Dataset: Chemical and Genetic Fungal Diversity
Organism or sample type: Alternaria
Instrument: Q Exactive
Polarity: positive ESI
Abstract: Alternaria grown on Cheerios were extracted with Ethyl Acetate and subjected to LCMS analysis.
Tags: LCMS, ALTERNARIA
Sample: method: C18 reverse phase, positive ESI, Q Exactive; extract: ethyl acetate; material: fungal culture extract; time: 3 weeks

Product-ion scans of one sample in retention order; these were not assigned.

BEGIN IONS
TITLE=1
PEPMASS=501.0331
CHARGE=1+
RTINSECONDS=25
167.0011 165
185.0119 339
192.9800 78
203.0222 57
210.9910 721
211.9946 31
229.0015 558
234.0067 33
259.0274 67
277.0378 346
295.0489 35
303.0171 95
347.0065 999
348.0097 88
365.0170 132
END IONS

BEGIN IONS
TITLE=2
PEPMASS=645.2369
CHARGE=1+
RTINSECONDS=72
121.1011 35
147.0802 39
263.0388 111
281.0495 276
391.0999 31
403.0854 34
409.1120 65
427.1222 246
428.1260 30
445.1328 342
446.1358 51
462.1476 77
463.1433 999
464.1459 150
645.2371 661
END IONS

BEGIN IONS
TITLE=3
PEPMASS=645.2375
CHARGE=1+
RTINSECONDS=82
245.0280 30
263.0388 249
281.0493 229
313.0546 32
331.0645 85
343.0648 63
349.0755 61
385.0739 53
391.1015 34
409.1116 203
410.1133 31
426.1266 54
427.1219 637
428.1247 92
444.1373 80
445.1326 999
446.1351 136
462.1476 55
463.1431 642
464.1451 92
645.2367 526
END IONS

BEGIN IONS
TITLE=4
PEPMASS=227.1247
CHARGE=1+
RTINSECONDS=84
81.0698 30
125.0231 39
149.1070 37
151.0724 819
165.0881 999
166.0927 33
167.0700 171
191.0699 32
191.1180 64
195.0986 244
197.1143 47
209.0804 60
209.1294 41
END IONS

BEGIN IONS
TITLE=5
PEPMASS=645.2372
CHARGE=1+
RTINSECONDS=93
263.0389 201
281.0493 202
331.0649 62
343.0648 48
349.0761 40
385.0745 63
409.1116 142
426.1269 41
427.1220 480
428.1250 58
444.1372 95
445.1328 999
446.1352 143
462.1479 48
463.1433 536
464.1461 80
645.2371 341
END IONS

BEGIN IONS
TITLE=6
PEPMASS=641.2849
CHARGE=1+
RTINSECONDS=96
239.0582 115
257.0691 463
275.0798 147
387.1469 308
388.1499 35
405.1575 999
406.1609 121
421.1281 36
423.1687 244
439.1641 189
440.1675 54
441.1784 478
442.1819 51
END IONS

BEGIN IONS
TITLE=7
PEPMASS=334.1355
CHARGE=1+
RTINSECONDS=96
81.0697 34
147.0488 38
152.0411 38
199.0617 31
203.0644 42
204.0539 47
212.0695 33
213.0597 41
220.0853 493
225.0772 89
228.0704 32
234.0827 999
257.0684 94
275.0791 40
287.0349 67
299.0341 75
END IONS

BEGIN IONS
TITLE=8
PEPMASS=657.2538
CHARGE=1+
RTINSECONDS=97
255.0308 132
257.0463 39
273.0415 488
274.0447 38
403.1192 99
419.1149 64
421.1298 909
422.1331 119
437.1246 145
438.1308 60
439.1401 999
440.1435 142
455.1349 422
456.1381 77
457.1479 82
END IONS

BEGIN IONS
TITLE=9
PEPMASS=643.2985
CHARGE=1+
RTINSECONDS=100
239.0581 112
241.0743 54
257.0692 479
258.0724 45
259.0853 50
275.0797 151
387.1469 310
388.1505 56
389.1622 108
405.1577 999
406.1613 182
407.1710 81
423.1702 277
424.1735 54
425.1838 39
441.1788 498
442.1821 99
443.1934 53
END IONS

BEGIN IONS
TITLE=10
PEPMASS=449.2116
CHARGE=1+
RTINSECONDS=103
62.9818 59
229.0807 195
247.0913 999
248.0947 103
339.0991 45
431.1481 32
END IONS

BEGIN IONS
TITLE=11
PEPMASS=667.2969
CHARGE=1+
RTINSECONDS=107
263.0562 169
281.0668 160
299.0769 47
411.1444 80
429.1550 999
430.1587 147
447.1661 490
448.1709 65
465.1763 335
466.1803 57
483.1859 60
END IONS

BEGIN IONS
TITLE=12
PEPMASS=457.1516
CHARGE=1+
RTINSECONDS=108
223.0937 88
225.1103 42
247.0913 59
255.0308 289
256.0343 34
257.0469 217
273.0416 691
274.0455 95
338.0910 31
347.0864 36
351.0876 37
375.1226 32
401.1040 45
403.1189 180
404.1244 34
419.1140 101
420.1196 47
421.1299 999
422.1339 196
437.1241 66
438.1308 165
439.1396 740
440.1430 118
457.1472 36
END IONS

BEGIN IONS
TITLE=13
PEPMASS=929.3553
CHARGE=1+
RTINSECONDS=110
189.0882 61
192.9142 134
207.0987 133
209.9165 35
227.0652 36
229.0809 167
245.0755 64
247.0912 661
248.0946 74
319.0206 141
337.0313 126
341.0021 120
356.9961 136
358.0044 112
359.0130 999
360.0165 75
376.0161 71
376.9755 34
479.1073 35
485.1195 87
503.1310 124
507.1014 92
523.0992 90
524.1034 78
525.1122 643
526.1152 83
541.1078 74
542.1157 93
543.1241 800
544.1279 97
708.2117 34
709.2207 255
710.2285 43
726.2229 71
727.2298 198
728.2363 45
END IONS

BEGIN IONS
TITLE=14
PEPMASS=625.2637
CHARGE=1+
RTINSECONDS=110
241.0733 46
257.0451 86
257.0689 74
259.0858 41
274.0491 67
335.0924 35
387.1487 46
389.1620 139
403.1189 176
405.1319 525
406.1345 69
407.1736 105
421.1289 131
422.1371 449
423.1438 999
424.1467 125
425.1864 68
441.1800 89
END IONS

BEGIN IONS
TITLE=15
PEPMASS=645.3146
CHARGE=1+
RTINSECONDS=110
223.0632 40
241.0743 245
257.0690 44
259.0850 229
277.0959 36
389.1625 999
390.1658 140
405.1589 42
406.1622 56
407.1732 593
408.1763 73
425.1841 297
426.1872 45
443.1942 458
444.1982 63
461.1280 35
END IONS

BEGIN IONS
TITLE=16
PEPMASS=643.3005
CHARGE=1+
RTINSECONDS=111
223.0631 32
239.0581 113
241.0742 202
257.0692 436
258.0726 34
259.0850 210
275.0798 149
387.1470 333
388.1511 40
389.1626 383
390.1658 45
403.1194 46
405.1588 999
406.1627 130
407.1733 225
421.1297 40
423.1709 518
424.1750 73
425.1845 137
441.1794 674
442.1821 92
443.1942 181
459.1886 38
END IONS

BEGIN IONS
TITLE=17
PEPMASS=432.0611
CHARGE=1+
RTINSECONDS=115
149.0957 40
212.0700 30
213.0781 148
214.0829 33
241.0730 54
265.0546 95
385.0524 999
386.0556 304
387.0503 170
393.1847 66
413.0474 686
413.1347 105
414.0507 222
414.1389 36
415.0444 107
432.0609 287
END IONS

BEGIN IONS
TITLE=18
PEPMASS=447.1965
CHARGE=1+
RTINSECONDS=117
62.9818 57
229.0806 192
245.0756 90
247.0912 999
248.0946 60
263.0377 58
265.0544 102
281.0492 36
409.1787 72
411.1268 58
429.1376 271
430.1404 45
END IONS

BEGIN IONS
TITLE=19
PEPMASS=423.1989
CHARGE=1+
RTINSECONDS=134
81.0335 84
220.0847 58
221.0775 146
222.0820 61
223.0937 999
224.0974 145
225.0733 38
239.0563 56
241.0643 65
257.0686 154
273.0422 34
275.0803 145
335.1069 43
377.1509 83
379.1671 35
405.1539 131
END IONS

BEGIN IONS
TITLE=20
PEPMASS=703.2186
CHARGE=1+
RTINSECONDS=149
169.0469 54
217.0468 323
363.1042 999
364.1076 109
END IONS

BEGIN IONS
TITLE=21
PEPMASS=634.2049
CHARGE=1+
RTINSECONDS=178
270.0181 58
333.0408 46
379.0466 186
404.0908 44
408.0493 68
422.1012 71
436.1172 98
450.0963 999
451.0993 110
END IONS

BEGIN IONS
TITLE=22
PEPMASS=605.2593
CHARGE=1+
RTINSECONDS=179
227.0587 79
255.0535 241
259.0851 60
273.0640 163
351.1004 37
375.1472 36
379.0963 57
393.1995 40
403.1416 98
420.1649 37
421.1497 999
422.1527 106
439.1628 459
440.1660 52
462.1786 82
END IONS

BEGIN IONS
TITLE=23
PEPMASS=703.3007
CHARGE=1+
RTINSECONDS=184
155.0312 38
201.0519 328
202.0553 46
333.0937 999
334.0972 233
335.1000 48
391.1831 40
392.1862 34
393.1984 212
END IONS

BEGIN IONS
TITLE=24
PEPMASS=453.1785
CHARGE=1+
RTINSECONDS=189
81.0334 130
84.9595 99
139.0387 39
165.0882 153
167.1061 38
185.1169 37
195.0989 161
223.0642 45
241.0741 136
249.1056 50
259.0850 190
261.0759 54
269.0690 569
270.0719 41
287.0798 999
288.0835 55
305.0904 43
310.0958 161
389.1609 93
393.1991 95
394.2023 38
407.1738 88
409.1621 40
421.1796 108
425.0655 36
END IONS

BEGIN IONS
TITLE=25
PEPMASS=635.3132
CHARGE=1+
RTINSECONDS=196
207.1349 31
265.1041 733
266.1075 50
304.1509 34
393.1985 999
394.2015 115
END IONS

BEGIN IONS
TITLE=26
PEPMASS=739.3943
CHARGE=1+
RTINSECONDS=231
274.1410 36
292.1515 102
337.1588 205
363.1883 999
364.1914 116
END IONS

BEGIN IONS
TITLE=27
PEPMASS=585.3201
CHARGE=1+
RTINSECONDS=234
165.0880 814
177.0880 230
195.0986 999
196.1021 44
207.0985 293
241.1401 37
253.1401 31
271.1508 75
283.1509 215
289.1613 56
301.1613 70
377.2134 38
END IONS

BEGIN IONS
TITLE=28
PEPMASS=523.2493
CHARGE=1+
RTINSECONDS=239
293.1328 45
429.1849 100
461.2111 329
462.2140 39
493.2372 999
494.2400 128
523.2480 107
END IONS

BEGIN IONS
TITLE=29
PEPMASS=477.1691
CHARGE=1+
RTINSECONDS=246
85.0647 37
163.0724 337
165.0884 34
195.0988 36
217.0806 424
221.0417 82
249.1067 254
293.1328 209
339.0810 44
341.1327 44
385.1217 65
405.2408 35
415.1326 999
416.1353 103
423.2517 56
441.2633 86
447.1583 453
448.1618 53
458.2238 133
459.2780 99
END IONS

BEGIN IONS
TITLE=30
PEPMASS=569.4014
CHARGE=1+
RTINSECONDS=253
81.0334 5
163.0722 10
177.0881 14
190.0622 12
191.0694 8
207.0988 13
209.1512 6
239.1241 8
253.1402 6
261.1065 23
293.1325 13
324.1771 15
337.1587 61
338.1615 13
475.2273 7
507.2484 51
508.2521 7
539.2718 46
540.2780 6
551.3929 15
569.4005 999
END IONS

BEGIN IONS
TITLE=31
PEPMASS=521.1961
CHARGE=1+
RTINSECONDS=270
177.0880 206
207.0986 176
221.0418 56
261.1067 408
337.1588 623
338.1614 49
385.1589 89
459.1589 999
460.1618 106
491.1851 128
503.2920 42
END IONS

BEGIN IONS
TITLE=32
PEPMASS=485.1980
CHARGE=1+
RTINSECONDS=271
95.0854 31
109.0282 122
133.1010 38
137.0231 68
161.0959 64
163.0723 999
164.0770 34
165.0883 32
167.0336 57
177.0880 658
207.0985 354
239.1245 45
255.0983 82
269.1350 32
271.0934 38
285.1089 32
287.0880 35
299.0881 126
301.1034 58
317.0988 61
329.0985 575
330.1009 51
331.1144 118
343.1136 42
347.1089 222
361.1247 334
362.1274 37
375.1396 32
379.1343 33
391.1352 550
392.1376 58
405.1505 144
409.1454 72
467.3162 38
END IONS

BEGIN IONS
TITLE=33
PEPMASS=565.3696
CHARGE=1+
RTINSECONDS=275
86.0963 66
136.0392 23
154.0496 14
182.1538 24
219.1010 22
317.1852 59
335.1958 102
336.1992 10
363.1916 11
448.2793 29
476.2744 32
494.2860 11
529.3492 25
546.3473 15
547.2307 10
547.3642 293
548.3693 47
565.3749 999
END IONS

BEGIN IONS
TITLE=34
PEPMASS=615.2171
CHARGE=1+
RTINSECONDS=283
177.0882 34
299.0884 863
300.0920 79
418.1062 54
433.1170 28
463.2089 57
615.2182 999
END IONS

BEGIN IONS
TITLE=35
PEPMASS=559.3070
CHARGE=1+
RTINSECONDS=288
163.0724 50
165.0906 75
177.0881 999
178.0923 39
207.0986 857
208.1022 33
211.0961 157
227.1268 44
253.1405 125
257.1379 50
283.1510 278
301.1615 63
389.1923 123
407.2027 61
419.2029 715
420.2055 77
437.2140 144
END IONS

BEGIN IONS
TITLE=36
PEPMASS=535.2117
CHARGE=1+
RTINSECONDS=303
177.0880 256
207.0986 259
283.1509 74
337.1588 999
338.1613 63
369.1846 33
461.2119 103
535.2115 658
END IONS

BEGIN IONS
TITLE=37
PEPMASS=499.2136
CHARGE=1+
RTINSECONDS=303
109.0283 174
137.0232 91
163.0723 582
165.0883 34
167.0335 92
177.0880 999
207.0986 422
227.1033 36
255.0984 100
269.1360 31
271.0931 55
283.1513 45
285.1091 50
299.0883 167
301.1041 68
329.0985 766
330.1021 66
331.1142 54
343.1141 119
361.1247 415
362.1273 38
373.1249 79
375.1402 214
405.1508 968
406.1535 105
423.1615 84
END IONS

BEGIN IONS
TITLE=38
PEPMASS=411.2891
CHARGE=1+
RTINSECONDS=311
55.0181 54
67.0543 113
81.0698 65
85.0647 86
93.0698 56
95.0490 188
95.0854 119
97.0647 67
105.0697 54
107.0854 422
109.1011 90
113.0595 220
119.0854 53
121.1010 65
125.0959 60
133.1010 63
135.0802 201
145.1010 144
147.1167 62
159.1166 69
163.1113 50
173.0957 88
173.1322 55
174.0672 67
175.1116 81
211.1478 50
214.1071 57
251.1790 93
269.1896 999
270.1929 142
299.2356 66
333.1479 99
351.1581 139
369.1682 52
393.2787 200
411.2926 885
END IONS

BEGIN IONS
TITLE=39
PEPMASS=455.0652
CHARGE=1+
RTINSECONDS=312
69.0698 42
71.0491 34
81.0698 31
85.0646 32
93.0698 30
95.0855 42
107.0854 42
109.1011 42
121.1011 53
123.0438 44
127.1116 38
161.0595 194
174.0673 80
175.0752 32
189.0544 258
218.9971 40
219.1012 73
232.9763 36
277.1069 98
311.0224 66
334.9866 37
335.9944 356
336.9983 40
350.9810 32
367.0125 999
367.0508 292
368.0156 101
368.0539 33
368.9919 149
395.0437 81
419.0444 54
437.0551 41
455.0660 176
END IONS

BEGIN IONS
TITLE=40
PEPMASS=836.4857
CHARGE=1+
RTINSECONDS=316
177.0881 9
334.2465 15
338.2038 19
405.2824 48
433.2777 11
450.3023 12
451.2885 97
452.2933 15
455.2620 15
505.2365 10
515.3170 24
518.3672 110
519.3719 15
545.3755 17
546.3638 13
564.3719 96
565.3715 18
568.3452 27
614.3517 32
628.4028 27
668.3609 14
681.4282 291
682.4313 75
709.4234 93
710.4259 25
727.4342 99
728.4338 23
790.4791 9
791.4656 32
792.4934 43
793.4983 10
807.4070 11
808.4872 12
818.4774 69
819.4819 25
836.4857 999
END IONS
